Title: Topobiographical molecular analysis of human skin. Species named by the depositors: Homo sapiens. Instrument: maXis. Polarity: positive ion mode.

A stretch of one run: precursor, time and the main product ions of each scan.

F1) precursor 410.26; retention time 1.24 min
# m/z | интенсивность [%]
96.38 | 24
129.37 | 41
155.82 | 22
165.00 | 29
229.07 | 29
321.22 | 50
323.23 | 22
324.25 | 28
325.06 | 29
338.87 | 32
339.22 | 100
339.53 | 25
340.23 | 29
341.85 | 18
343.22 | 27
357.23 | 26
358.25 | 30
359.25 | 21
367.13 | 19
367.22 | 23
368.21 | 24
387.24 | 19

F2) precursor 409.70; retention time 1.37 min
# m/z | интенсивность [%]
113.85 | 22
212.14 | 24
233.07 | 21
299.20 | 19
303.87 | 19
304.25 | 20
317.21 | 21
320.83 | 21
321.22 | 100
322.21 | 43
322.95 | 23
333.54 | 26
339.22 | 34
339.36 | 20
340.23 | 18
341.24 | 21
343.53 | 19
367.23 | 22
371.17 | 19
377.16 | 19
384.10 | 28
385.23 | 26

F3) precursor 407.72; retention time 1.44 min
# m/z | интенсивность [%]
155.74 | 47
208.03 | 39
223.41 | 35
239.05 | 57
304.07 | 50
313.21 | 40
318.16 | 36
321.22 | 56
323.23 | 38
325.18 | 32
339.13 | 33
339.22 | 100
339.57 | 33
340.25 | 41
359.25 | 49
359.28 | 53
365.00 | 43
367.21 | 44
378.77 | 44
383.78 | 36
385.35 | 39
405.85 | 34

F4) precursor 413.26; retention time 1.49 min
# m/z | интенсивность [%]
111.99 | 67
144.96 | 70
158.97 | 48
194.95 | 48
232.93 | 64
263.24 | 55
280.49 | 65
281.14 | 57
281.83 | 100
321.21 | 52
327.24 | 63
329.52 | 65
339.22 | 77
340.23 | 54
343.18 | 52
345.21 | 56
355.20 | 52
373.17 | 52
374.97 | 53
382.34 | 68
396.18 | 49
413.27 | 80

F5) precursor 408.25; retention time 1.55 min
# m/z | интенсивность [%]
154.05 | 45
223.98 | 48
235.05 | 40
236.57 | 39
243.61 | 49
272.12 | 48
284.30 | 40
313.99 | 39
321.21 | 100
332.23 | 40
339.23 | 64
346.25 | 42
361.52 | 54
364.27 | 46
365.01 | 54
366.30 | 44
369.24 | 44
370.27 | 53
380.13 | 41
383.20 | 46
387.25 | 62
388.26 | 45

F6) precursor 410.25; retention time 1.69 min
# m/z | интенсивность [%]
81.71 | 50
223.55 | 48
237.87 | 45
267.07 | 53
289.27 | 50
312.39 | 58
319.06 | 57
321.21 | 64
321.29 | 55
322.22 | 51
339.23 | 100
340.17 | 41
357.25 | 46
359.25 | 46
367.22 | 45
371.08 | 43
371.24 | 43
372.68 | 38
383.44 | 43
386.23 | 46
387.20 | 40
388.19 | 45

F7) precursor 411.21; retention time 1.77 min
# m/z | интенсивность [%]
88.97 | 46
169.03 | 32
202.70 | 31
249.13 | 37
321.21 | 49
322.22 | 100
323.23 | 39
325.20 | 41
336.53 | 33
339.22 | 35
341.24 | 46
345.18 | 49
348.86 | 45
353.26 | 43
357.93 | 40
359.25 | 34
368.10 | 40
371.22 | 46
381.17 | 39
387.24 | 32
388.30 | 37
395.00 | 34

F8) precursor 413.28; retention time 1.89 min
# m/z | интенсивность [%]
152.59 | 32
155.51 | 26
191.68 | 32
198.48 | 34
206.14 | 30
208.77 | 27
249.15 | 34
269.07 | 28
296.86 | 30
298.98 | 30
317.85 | 36
321.21 | 36
323.24 | 53
328.68 | 42
371.90 | 32
374.18 | 29
384.26 | 28
384.84 | 38
387.88 | 34
398.20 | 27
411.20 | 41
413.27 | 100

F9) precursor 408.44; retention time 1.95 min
# m/z | интенсивность [%]
105.17 | 45
145.55 | 37
185.53 | 51
210.69 | 44
253.21 | 50
305.21 | 67
318.06 | 41
321.21 | 100
322.23 | 46
322.61 | 46
330.89 | 39
339.23 | 83
342.17 | 33
351.39 | 44
357.24 | 61
359.26 | 53
361.26 | 51
369.18 | 65
369.23 | 47
385.17 | 43
386.87 | 43
408.25 | 39

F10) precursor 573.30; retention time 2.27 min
# m/z | интенсивность [%]
99.25 | 75
140.16 | 100
209.03 | 100
241.95 | 78
287.09 | 73
295.22 | 64
324.99 | 60
421.55 | 84
438.04 | 60
448.78 | 43
456.19 | 85
456.77 | 63
460.43 | 72
504.90 | 64
511.04 | 54
521.70 | 94
557.08 | 94

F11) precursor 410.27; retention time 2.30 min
# m/z | интенсивность [%]
98.08 | 27
198.08 | 33
211.12 | 37
233.07 | 31
265.52 | 43
291.20 | 31
292.52 | 49
321.21 | 34
323.24 | 33
325.92 | 36
329.36 | 37
332.46 | 33
339.22 | 100
340.22 | 31
342.10 | 27
357.24 | 39
367.22 | 37
371.16 | 29
389.30 | 29
390.07 | 31
395.66 | 32
407.37 | 28

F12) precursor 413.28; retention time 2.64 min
# m/z | интенсивность [%]
89.85 | 35
167.00 | 39
177.39 | 33
184.08 | 32
223.04 | 41
258.28 | 35
272.08 | 47
272.98 | 37
305.02 | 35
314.66 | 37
321.21 | 39
322.22 | 30
339.22 | 30
351.61 | 45
352.14 | 38
370.21 | 30
382.27 | 34
387.79 | 32
404.31 | 37
408.09 | 37
411.32 | 32
413.27 | 100

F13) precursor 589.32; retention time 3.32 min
# m/z | интенсивность [%]
219.66 | 28
229.94 | 23
241.07 | 23
260.06 | 16
265.31 | 14
281.07 | 22
303.15 | 42
313.21 | 30
320.01 | 30
326.00 | 28
337.08 | 18
338.07 | 32
355.20 | 28
409.69 | 38
474.85 | 44
511.12 | 39
541.53 | 25
547.74 | 25
550.14 | 28
564.09 | 24
589.17 | 46
589.34 | 100

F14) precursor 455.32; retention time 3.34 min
# m/z | интенсивность [%]
185.10 | 36
208.41 | 28
208.73 | 28
211.21 | 42
224.08 | 28
227.01 | 32
229.07 | 31
249.87 | 32
270.13 | 35
270.98 | 32
291.12 | 42
309.17 | 28
339.23 | 100
355.22 | 28
381.25 | 40
394.57 | 46
411.21 | 28
411.66 | 37
417.20 | 32
420.55 | 31
421.52 | 35
423.08 | 40

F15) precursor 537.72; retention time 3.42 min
# m/z | интенсивность [%]
120.67 | 47
159.66 | 42
181.11 | 36
265.25 | 36
286.90 | 64
339.20 | 56
341.42 | 38
360.08 | 36
360.91 | 36
368.03 | 42
392.04 | 45
395.90 | 40
409.73 | 36
466.63 | 44
469.75 | 51
480.49 | 52
484.62 | 50
498.50 | 47
499.24 | 39
507.49 | 46
510.01 | 100
519.02 | 43

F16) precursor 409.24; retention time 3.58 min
# m/z | интенсивность [%]
75.48 | 45
145.90 | 61
172.07 | 47
184.56 | 60
192.92 | 61
193.81 | 56
209.26 | 51
309.86 | 59
315.95 | 47
321.22 | 100
324.97 | 50
325.20 | 49
339.24 | 63
340.22 | 48
349.26 | 57
359.13 | 54
364.12 | 49
368.22 | 55
384.24 | 45
384.50 | 52
385.38 | 49
394.02 | 48

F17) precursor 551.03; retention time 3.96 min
# m/z | интенсивность [%]
101.97 | 61
127.50 | 52
155.11 | 64
233.07 | 50
245.51 | 57
270.11 | 41
323.85 | 50
325.49 | 49
327.87 | 48
359.06 | 51
390.18 | 46
394.55 | 41
395.81 | 51
396.96 | 56
415.70 | 47
418.85 | 52
491.27 | 41
492.21 | 46
519.02 | 45
533.29 | 45
538.50 | 100
539.99 | 51

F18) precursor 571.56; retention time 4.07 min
# m/z | интенсивность [%]
167.52 | 94
276.24 | 60
288.96 | 40
293.95 | 93
298.20 | 49
300.93 | 56
324.32 | 44
329.13 | 57
343.84 | 63
351.12 | 77
360.18 | 58
387.24 | 62
427.09 | 55
435.12 | 49
454.18 | 64
487.48 | 49
508.91 | 43
531.14 | 43
532.48 | 56
547.06 | 46
569.33 | 75
571.59 | 100

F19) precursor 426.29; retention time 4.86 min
# m/z | интенсивность [%]
103.96 | 43
162.51 | 40
195.96 | 41
239.95 | 41
256.34 | 40
323.23 | 45
327.06 | 41
337.30 | 39
339.22 | 100
348.17 | 42
367.48 | 45
374.63 | 42
380.25 | 46
381.25 | 44
385.12 | 45
386.00 | 39
386.24 | 42
387.24 | 43
400.27 | 40
400.53 | 39
406.02 | 52
424.13 | 39

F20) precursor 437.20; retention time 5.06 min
# m/z | интенсивность [%]
87.65 | 25
114.74 | 23
115.65 | 26
254.96 | 21
271.95 | 23
288.43 | 22
292.75 | 20
293.00 | 22
300.54 | 22
313.21 | 21
355.67 | 19
372.41 | 22
372.52 | 23
372.57 | 35
378.03 | 24
378.98 | 20
409.13 | 22
412.11 | 21
423.18 | 24
431.43 | 25
433.82 | 21
437.20 | 100

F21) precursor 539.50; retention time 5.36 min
# m/z | интенсивность [%]
97.89 | 24
120.41 | 23
234.74 | 28
293.91 | 29
312.96 | 26
330.47 | 28
410.36 | 23
411.04 | 25
430.87 | 29
480.99 | 26
483.17 | 29
490.15 | 21
492.78 | 24
497.20 | 22
501.14 | 33
504.16 | 26
508.08 | 30
510.01 | 100
510.50 | 36
516.98 | 35
519.01 | 31
527.09 | 30

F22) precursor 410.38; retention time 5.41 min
# m/z | интенсивность [%]
106.99 | 16
133.57 | 21
144.01 | 19
172.16 | 16
182.24 | 16
189.08 | 18
195.64 | 17
247.20 | 16
266.98 | 17
268.33 | 22
273.76 | 18
282.90 | 18
324.69 | 20
327.34 | 17
339.22 | 26
340.07 | 19
367.37 | 25
372.17 | 16
376.32 | 44
383.52 | 17
393.34 | 27
410.38 | 100

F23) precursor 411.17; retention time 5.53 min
# m/z | интенсивность [%]
138.29 | 74
180.41 | 70
189.16 | 58
236.08 | 77
255.13 | 63
271.69 | 67
303.08 | 67
306.63 | 85
311.14 | 57
314.19 | 71
322.21 | 57
339.23 | 100
340.23 | 62
341.30 | 64
353.15 | 62
354.69 | 58
371.05 | 67
376.32 | 69
380.36 | 58
381.65 | 62
382.18 | 67
411.35 | 60

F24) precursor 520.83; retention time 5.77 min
# m/z | интенсивность [%]
125.10 | 32
184.08 | 100
201.20 | 35
206.40 | 39
243.11 | 35
277.19 | 34
294.97 | 37
310.36 | 32
318.88 | 38
354.43 | 34
357.86 | 35
362.54 | 32
398.66 | 50
456.68 | 34
465.48 | 34
467.21 | 34
478.92 | 32
480.48 | 36
489.49 | 39
491.49 | 36
498.16 | 38
520.43 | 46

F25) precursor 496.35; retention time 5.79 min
# m/z | интенсивность [%]
81.24 | 68
152.97 | 44
230.87 | 48
232.57 | 50
239.17 | 58
240.39 | 59
268.27 | 65
306.01 | 50
318.80 | 48
329.08 | 46
345.98 | 55
369.82 | 49
375.62 | 53
381.21 | 52
393.03 | 58
413.27 | 59
414.09 | 53
431.27 | 46
455.31 | 49
476.84 | 50
493.29 | 46
496.34 | 100

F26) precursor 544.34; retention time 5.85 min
# m/z | интенсивность [%]
93.16 | 8
280.71 | 7
321.94 | 8
330.05 | 8
361.60 | 8
372.70 | 8
389.75 | 7
399.60 | 7
433.49 | 8
445.10 | 8
453.64 | 7
483.27 | 13
485.27 | 25
486.26 | 11
498.51 | 11
499.02 | 8
525.52 | 7
527.97 | 7
536.55 | 8
541.85 | 8
542.84 | 10
544.34 | 100

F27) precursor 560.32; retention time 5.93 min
# m/z | интенсивность [%]
103.81 | 28
112.66 | 31
124.99 | 21
149.68 | 31
158.30 | 24
169.71 | 25
184.08 | 23
210.98 | 33
223.78 | 27
262.49 | 27
280.66 | 31
290.17 | 25
291.69 | 31
310.09 | 26
418.85 | 32
482.97 | 22
501.25 | 33
522.37 | 54
545.34 | 26
557.82 | 23
560.23 | 28
560.31 | 100

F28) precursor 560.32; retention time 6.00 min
# m/z | интенсивность [%]
104.11 | 20
145.66 | 30
148.53 | 25
240.50 | 26
252.17 | 22
289.67 | 22
298.02 | 25
340.16 | 27
404.16 | 20
421.79 | 20
429.23 | 22
458.21 | 32
481.76 | 29
501.23 | 26
515.71 | 23
524.36 | 23
547.69 | 28
548.00 | 22
548.67 | 28
549.69 | 25
552.32 | 23
560.32 | 100

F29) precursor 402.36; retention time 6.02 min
# m/z | интенсивность [%]
111.52 | 55
130.93 | 45
145.05 | 50
156.32 | 46
185.08 | 42
196.02 | 43
235.11 | 47
272.92 | 45
278.93 | 41
281.15 | 50
283.26 | 77
285.27 | 43
290.17 | 52
356.32 | 44
365.62 | 45
374.21 | 58
379.18 | 40
383.13 | 40
400.22 | 37
402.16 | 51
402.36 | 100
402.75 | 43

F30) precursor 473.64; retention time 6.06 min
# m/z | интенсивность [%]
121.64 | 41
165.03 | 46
205.05 | 53
240.10 | 41
327.11 | 48
330.19 | 41
330.62 | 46
331.19 | 100
393.21 | 43
393.38 | 39
398.61 | 53
401.16 | 56
405.18 | 42
406.22 | 43
417.71 | 45
428.17 | 40
430.23 | 46
430.30 | 54
431.17 | 46
440.76 | 48
450.70 | 68
473.79 | 51

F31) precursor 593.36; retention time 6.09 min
# m/z | интенсивность [%]
76.96 | 42
102.10 | 40
104.11 | 100
220.39 | 43
231.51 | 33
263.32 | 62
299.63 | 40
301.15 | 36
302.16 | 42
321.22 | 34
340.22 | 38
435.62 | 36
508.76 | 41
535.30 | 35
541.82 | 39
544.34 | 38
560.31 | 41
571.29 | 35
573.32 | 36
591.30 | 34
591.81 | 43
593.33 | 34

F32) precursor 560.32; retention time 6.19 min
# m/z | интенсивность [%]
104.11 | 25
121.07 | 26
157.54 | 32
184.07 | 25
190.06 | 33
240.11 | 22
248.07 | 21
255.20 | 21
259.60 | 29
289.68 | 32
314.29 | 26
360.98 | 21
419.40 | 33
422.28 | 21
457.20 | 30
535.15 | 35
543.33 | 27
544.34 | 23
547.66 | 23
548.00 | 31
552.83 | 24
560.32 | 100

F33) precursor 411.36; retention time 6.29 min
# m/z | интенсивность [%]
104.11 | 47
132.12 | 69
163.08 | 64
207.51 | 52
280.65 | 47
289.66 | 100
289.69 | 58
290.17 | 54
290.67 | 47
331.19 | 44
333.60 | 58
350.37 | 51
359.60 | 57
366.72 | 53
371.02 | 45
371.17 | 47
381.70 | 53
386.28 | 53
389.74 | 60
394.26 | 45
409.23 | 100
411.21 | 57

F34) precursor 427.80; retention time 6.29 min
# m/z | интенсивность [%]
101.08 | 63
121.25 | 83
184.08 | 85
216.88 | 75
220.18 | 63
226.19 | 82
273.94 | 60
280.70 | 88
282.86 | 68
283.90 | 82
289.67 | 77
311.02 | 78
313.21 | 65
324.35 | 86
325.34 | 100
357.21 | 71
373.85 | 58
384.12 | 58
389.21 | 63
391.18 | 71
410.09 | 74
427.73 | 86

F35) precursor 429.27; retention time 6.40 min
# m/z | интенсивность [%]
102.93 | 83
186.08 | 86
194.65 | 86
210.45 | 89
217.97 | 81
221.12 | 83
240.46 | 95
258.85 | 77
275.58 | 84
311.29 | 95
313.30 | 83
339.76 | 100
342.21 | 72
351.53 | 72
356.06 | 75
382.29 | 84
386.93 | 78
387.67 | 73
395.26 | 81
400.59 | 77
409.25 | 94
416.91 | 98

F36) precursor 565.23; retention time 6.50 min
# m/z | интенсивность [%]
95.83 | 51
166.52 | 54
183.04 | 38
271.64 | 39
277.18 | 100
292.24 | 61
310.04 | 43
336.85 | 45
345.19 | 37
348.98 | 43
459.18 | 38
496.58 | 38
497.84 | 42
508.34 | 45
513.64 | 41
519.00 | 46
522.70 | 48
529.52 | 56
533.50 | 41
562.41 | 51
563.44 | 49
563.68 | 39

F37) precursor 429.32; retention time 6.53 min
# m/z | интенсивность [%]
80.07 | 12
113.69 | 13
137.34 | 12
149.87 | 12
170.50 | 14
176.05 | 14
205.06 | 11
211.14 | 14
212.60 | 13
283.10 | 14
311.30 | 19
319.31 | 11
352.68 | 16
364.15 | 11
385.18 | 12
390.28 | 12
390.79 | 13
392.86 | 11
399.88 | 13
400.32 | 12
424.61 | 13
429.33 | 100

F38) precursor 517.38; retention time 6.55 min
# m/z | интенсивность [%]
103.03 | 19
155.09 | 16
217.85 | 14
219.19 | 16
238.11 | 14
271.69 | 13
283.24 | 17
293.18 | 17
295.23 | 13
315.29 | 15
321.23 | 16
339.08 | 14
362.23 | 14
379.16 | 14
429.19 | 14
430.72 | 14
455.14 | 16
458.99 | 14
478.14 | 14
484.13 | 14
501.01 | 14
517.38 | 100

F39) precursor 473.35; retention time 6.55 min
# m/z | интенсивность [%]
114.80 | 26
119.73 | 30
260.34 | 39
274.84 | 39
285.15 | 28
323.25 | 28
335.33 | 32
341.20 | 31
349.18 | 32
366.49 | 31
369.16 | 31
378.17 | 33
399.26 | 33
424.28 | 29
428.69 | 30
441.68 | 26
447.45 | 26
448.05 | 30
451.14 | 31
453.30 | 30
471.33 | 33
473.36 | 100

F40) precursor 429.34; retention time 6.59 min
# m/z | интенсивность [%]
82.05 | 33
127.48 | 46
131.07 | 36
157.53 | 37
177.11 | 32
229.31 | 35
246.86 | 32
311.30 | 100
312.31 | 38
312.38 | 38
320.15 | 31
344.21 | 63
364.30 | 41
373.09 | 31
401.95 | 41
403.75 | 35
410.33 | 40
411.17 | 40
417.04 | 39
429.01 | 32
429.32 | 47
429.69 | 35

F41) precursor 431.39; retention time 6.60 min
# m/z | интенсивность [%]
81.56 | 42
119.89 | 50
149.68 | 45
154.10 | 42
177.11 | 42
210.18 | 42
215.04 | 39
238.99 | 55
290.08 | 44
311.31 | 42
312.31 | 49
368.00 | 40
378.82 | 42
389.19 | 45
389.86 | 47
391.78 | 40
392.55 | 49
392.59 | 46
395.23 | 45
398.18 | 48
429.32 | 100
431.40 | 59

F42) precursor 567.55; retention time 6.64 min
# m/z | интенсивность [%]
81.17 | 42
218.86 | 46
253.03 | 47
267.18 | 44
271.61 | 46
294.19 | 41
338.24 | 50
350.26 | 46
352.92 | 39
356.08 | 51
406.82 | 50
430.20 | 58
494.06 | 65
494.26 | 43
495.86 | 45
523.40 | 55
524.50 | 100
525.54 | 45
530.08 | 43
530.88 | 52
535.16 | 58
565.14 | 48

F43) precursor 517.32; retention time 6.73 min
# m/z | интенсивность [%]
81.45 | 45
157.08 | 40
168.51 | 46
241.10 | 42
253.54 | 48
254.66 | 43
267.13 | 42
321.21 | 42
325.08 | 47
347.32 | 42
376.34 | 43
376.90 | 39
403.50 | 42
437.80 | 40
441.27 | 42
451.79 | 40
457.77 | 45
467.28 | 42
474.27 | 52
475.48 | 43
502.97 | 42
517.37 | 100

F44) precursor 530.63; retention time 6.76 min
# m/z | интенсивность [%]
138.49 | 76
172.57 | 87
251.13 | 93
265.17 | 63
283.27 | 63
296.20 | 87
306.32 | 98
309.20 | 78
349.14 | 70
362.20 | 64
407.16 | 88
411.03 | 84
412.56 | 64
447.52 | 64
451.36 | 69
463.46 | 69
466.96 | 100
479.24 | 90
491.15 | 91
510.34 | 78
511.07 | 66
516.93 | 84

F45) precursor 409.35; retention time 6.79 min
# m/z | интенсивность [%]
111.28 | 54
116.99 | 41
125.54 | 35
177.12 | 39
200.69 | 47
206.49 | 41
223.10 | 37
223.14 | 35
233.53 | 40
245.64 | 35
295.19 | 35
309.21 | 100
323.23 | 42
339.23 | 53
346.10 | 38
386.60 | 42
388.26 | 36
405.18 | 35
406.34 | 54
407.33 | 39
409.27 | 46
409.31 | 40

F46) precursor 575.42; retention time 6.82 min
# m/z | интенсивность [%]
125.96 | 32
137.07 | 43
194.33 | 41
214.97 | 31
228.05 | 39
267.17 | 30
302.26 | 34
321.21 | 32
345.13 | 30
397.05 | 30
401.09 | 35
496.84 | 31
496.94 | 32
512.23 | 31
518.12 | 37
525.26 | 38
533.33 | 32
536.26 | 35
548.29 | 34
557.76 | 35
575.41 | 100
575.51 | 34

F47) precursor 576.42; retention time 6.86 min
# m/z | интенсивность [%]
210.10 | 90
253.22 | 76
277.11 | 76
294.67 | 79
297.29 | 77
311.28 | 73
330.45 | 100
330.48 | 91
410.11 | 80
429.77 | 77
435.82 | 87
448.04 | 81
482.23 | 84
499.52 | 89
527.98 | 91
534.82 | 81
537.66 | 87
541.84 | 77
548.50 | 74
559.35 | 74
572.67 | 81
573.25 | 79

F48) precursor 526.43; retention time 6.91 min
# m/z | интенсивность [%]
109.10 | 44
135.12 | 53
175.04 | 51
184.07 | 59
203.99 | 49
209.12 | 45
257.50 | 47
283.86 | 45
295.76 | 44
321.22 | 60
381.07 | 53
461.82 | 50
466.78 | 47
467.16 | 53
469.78 | 44
475.81 | 65
496.06 | 54
523.37 | 100
523.49 | 45
524.26 | 45
524.40 | 63
526.44 | 82

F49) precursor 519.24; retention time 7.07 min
# m/z | интенсивность [%]
165.19 | 54
184.07 | 100
185.08 | 59
185.14 | 65
207.10 | 59
215.07 | 74
222.79 | 65
228.07 | 89
251.96 | 56
319.05 | 64
335.99 | 52
336.17 | 53
369.67 | 62
392.16 | 59
471.87 | 76
476.13 | 52
495.94 | 52
497.30 | 60
499.74 | 55
503.22 | 73
503.92 | 57
517.29 | 66

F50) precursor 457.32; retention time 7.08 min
# m/z | интенсивность [%]
127.66 | 21
171.64 | 19
179.51 | 23
220.80 | 20
223.88 | 19
251.81 | 21
266.59 | 21
296.74 | 25
304.26 | 19
330.17 | 18
341.24 | 19
370.99 | 22
376.14 | 19
376.44 | 18
388.11 | 19
393.01 | 19
413.14 | 23
413.26 | 20
432.85 | 23
436.86 | 23
455.28 | 19
457.32 | 100

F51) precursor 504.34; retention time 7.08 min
# m/z | интенсивность [%]
133.98 | 38
153.02 | 50
167.71 | 37
220.50 | 54
225.11 | 44
233.10 | 60
248.70 | 53
270.94 | 37
302.95 | 39
315.25 | 46
364.04 | 35
414.08 | 37
414.18 | 41
421.40 | 35
449.74 | 40
456.91 | 42
483.25 | 40
485.11 | 47
485.34 | 37
490.17 | 47
493.33 | 54
501.35 | 100

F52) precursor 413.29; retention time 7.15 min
# m/z | интенсивность [%]
83.71 | 43
179.04 | 34
214.12 | 30
214.35 | 37
234.77 | 40
288.60 | 32
317.66 | 30
331.25 | 30
339.23 | 45
355.95 | 30
370.81 | 35
372.54 | 46
376.06 | 50
402.70 | 38
410.39 | 40
411.17 | 39
411.24 | 39
411.26 | 37
411.40 | 33
413.28 | 100
413.33 | 35
413.36 | 32

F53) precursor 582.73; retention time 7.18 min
# m/z | интенсивность [%]
106.56 | 48
109.08 | 50
114.94 | 44
201.50 | 61
214.71 | 43
231.00 | 44
245.08 | 44
250.17 | 44
297.80 | 49
301.15 | 47
304.27 | 100
315.15 | 43
331.86 | 51
336.04 | 46
363.06 | 46
504.05 | 59
505.34 | 56
521.13 | 62
532.88 | 59
569.85 | 51
579.46 | 49
582.38 | 53

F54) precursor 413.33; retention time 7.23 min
# m/z | интенсивность [%]
161.01 | 15
186.71 | 12
239.79 | 14
270.61 | 12
271.06 | 13
301.14 | 14
313.82 | 12
326.88 | 16
331.23 | 13
333.35 | 15
346.14 | 14
361.54 | 14
369.12 | 13
375.01 | 13
385.93 | 13
387.26 | 16
389.73 | 13
411.41 | 14
413.14 | 12
413.29 | 30
413.29 | 16
413.33 | 100

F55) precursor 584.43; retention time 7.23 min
# m/z | интенсивность [%]
77.57 | 34
99.52 | 47
105.57 | 36
133.09 | 34
173.07 | 40
191.85 | 33
224.09 | 36
225.08 | 41
242.22 | 53
303.69 | 34
304.26 | 100
305.27 | 34
333.14 | 35
365.02 | 34
375.75 | 38
512.13 | 40
517.76 | 36
528.98 | 43
539.41 | 42
551.21 | 40
561.47 | 41
582.56 | 39

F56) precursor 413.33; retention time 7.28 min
# m/z | интенсивность [%]
144.31 | 17
168.14 | 15
199.17 | 15
259.28 | 17
261.18 | 14
263.25 | 14
295.21 | 15
314.21 | 17
331.21 | 16
340.38 | 27
345.61 | 17
352.85 | 24
353.96 | 17
370.74 | 16
376.33 | 19
388.97 | 14
392.21 | 14
392.65 | 17
393.19 | 14
410.38 | 14
411.33 | 14
413.33 | 100

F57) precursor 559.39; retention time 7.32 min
# m/z | интенсивность [%]
139.03 | 23
139.08 | 25
144.20 | 25
152.06 | 20
184.89 | 21
205.97 | 24
226.22 | 20
274.14 | 26
279.69 | 23
299.26 | 25
327.28 | 30
402.02 | 23
424.91 | 20
453.09 | 25
471.90 | 21
476.17 | 24
501.15 | 27
512.17 | 25
518.32 | 26
539.16 | 23
559.04 | 32
559.38 | 100

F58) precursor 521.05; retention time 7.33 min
# m/z | интенсивность [%]
81.07 | 48
85.68 | 57
90.21 | 46
96.21 | 62
104.11 | 65
163.08 | 53
167.72 | 65
184.08 | 100
218.30 | 54
270.58 | 70
349.11 | 50
353.27 | 58
447.47 | 53
453.74 | 65
459.09 | 53
481.68 | 55
498.52 | 49
501.25 | 61
505.46 | 65
517.78 | 48
518.33 | 61
519.29 | 50

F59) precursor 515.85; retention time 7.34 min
# m/z | интенсивность [%]
96.83 | 66
147.12 | 74
153.61 | 100
215.06 | 76
244.06 | 70
247.88 | 93
296.94 | 66
331.97 | 86
356.26 | 92
430.28 | 68
439.17 | 82
446.98 | 70
449.26 | 74
456.14 | 77
466.50 | 78
476.74 | 74
494.84 | 65
497.13 | 77
497.65 | 68
513.30 | 59
513.87 | 77
516.19 | 68

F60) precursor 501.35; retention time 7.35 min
# m/z | интенсивность [%]
111.55 | 44
205.12 | 36
249.43 | 56
253.09 | 48
271.18 | 44
292.87 | 45
373.88 | 42
396.75 | 40
399.33 | 36
410.53 | 41
414.56 | 50
423.13 | 40
439.17 | 40
441.20 | 52
442.78 | 39
447.54 | 40
455.61 | 43
456.55 | 41
477.05 | 44
494.76 | 38
501.34 | 75
501.38 | 100

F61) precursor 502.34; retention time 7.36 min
# m/z | интенсивность [%]
95.84 | 64
106.33 | 73
138.97 | 67
159.03 | 84
220.93 | 76
229.07 | 72
305.27 | 91
325.73 | 78
328.08 | 69
352.48 | 79
369.47 | 78
381.25 | 72
383.80 | 64
390.36 | 78
403.14 | 81
407.83 | 78
421.14 | 61
460.82 | 66
475.17 | 100
480.85 | 87
500.33 | 84
502.34 | 81

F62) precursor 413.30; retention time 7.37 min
# m/z | интенсивность [%]
164.31 | 22
189.02 | 22
192.63 | 31
213.60 | 32
233.08 | 25
235.85 | 25
245.16 | 28
316.96 | 25
320.23 | 25
337.16 | 23
343.21 | 24
346.62 | 29
350.34 | 24
353.08 | 24
353.21 | 29
362.98 | 22
371.16 | 25
410.38 | 25
410.45 | 23
413.12 | 27
413.29 | 57
413.33 | 100

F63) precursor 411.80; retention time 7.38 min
# m/z | интенсивность [%]
129.06 | 82
147.12 | 64
149.99 | 79
153.13 | 74
156.14 | 63
176.56 | 92
194.89 | 73
221.20 | 63
221.71 | 62
241.36 | 79
293.69 | 73
294.74 | 70
309.27 | 63
320.28 | 67
321.76 | 74
341.64 | 70
345.91 | 73
346.74 | 69
381.26 | 100
388.79 | 74
389.79 | 66
411.99 | 71
